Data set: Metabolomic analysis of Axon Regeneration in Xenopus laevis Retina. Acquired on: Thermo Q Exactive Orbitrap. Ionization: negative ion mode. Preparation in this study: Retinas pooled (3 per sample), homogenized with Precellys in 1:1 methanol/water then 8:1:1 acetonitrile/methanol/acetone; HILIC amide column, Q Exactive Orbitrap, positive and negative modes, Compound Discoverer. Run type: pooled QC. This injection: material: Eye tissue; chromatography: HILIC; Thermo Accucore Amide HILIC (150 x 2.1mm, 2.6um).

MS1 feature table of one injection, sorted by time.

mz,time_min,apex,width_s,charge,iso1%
219.0902,2.49,1.7e4,7,-,-
180.8755,2.49,1.5e4,12,-,-
220.0998,2.49,1.3e4,18,-,-
148.9055,2.49,1.3e4,19,-,-
235.9985,2.49,9.1e3,4,-,-
130.9914,2.49,9.0e3,57,-,-
109.9984,2.49,8.2e3,12,-,-
287.1514,2.49,7.7e3,23,-,-
161.8837,2.49,6.8e3,8,-,-
315.7341,2.49,6.1e3,10,-,-
183.8972,2.49,5.6e3,17,-,-
263.9793,2.49,5.6e3,23,-,-
156.8723,2.49,5.4e3,8,-,-
139.0009,2.51,6.4e4,16,-,-
172.0832,2.51,5.8e4,9,-,-
392.1923,2.51,1.6e4,18,-,-
197.8024,2.51,1.4e4,14,-,-
123.9101,2.51,1.0e4,5,-,-
131.0338,2.51,7.4e3,7,-,-
172.0743,2.51,7.3e3,12,-,-
179.8405,2.51,6.7e3,13,-,-
163.9072,2.51,4.8e3,23,-,-
91.0008,2.52,6.0e4,5,-,-
195.8050,2.52,1.4e4,14,-,-
90.9939,2.52,8.9e3,9,-,-
135.0301,2.54,4.4e4,4,-,-
90.9790,2.59,8.6e3,15,-,-
228.8206,2.59,7.8e3,25,-,-
173.1075,2.59,5.2e3,5,-,-
144.9907,2.61,5.8e4,10,-,-
138.8591,2.61,5.2e4,4,-,-
249.8487,2.61,2.8e4,12,-,-
251.8457,2.61,1.5e4,12,-,-
174.0876,2.61,1.4e4,19,-,-
172.1099,2.61,1.1e4,9,-,-
172.0266,2.61,6.8e3,10,-,-
129.9747,2.63,9.7e4,5,-,-
352.0726,2.63,9.1e4,12,-,-
189.9309,2.63,7.3e4,24,-,-
84.9498,2.63,7.3e4,5,-,-
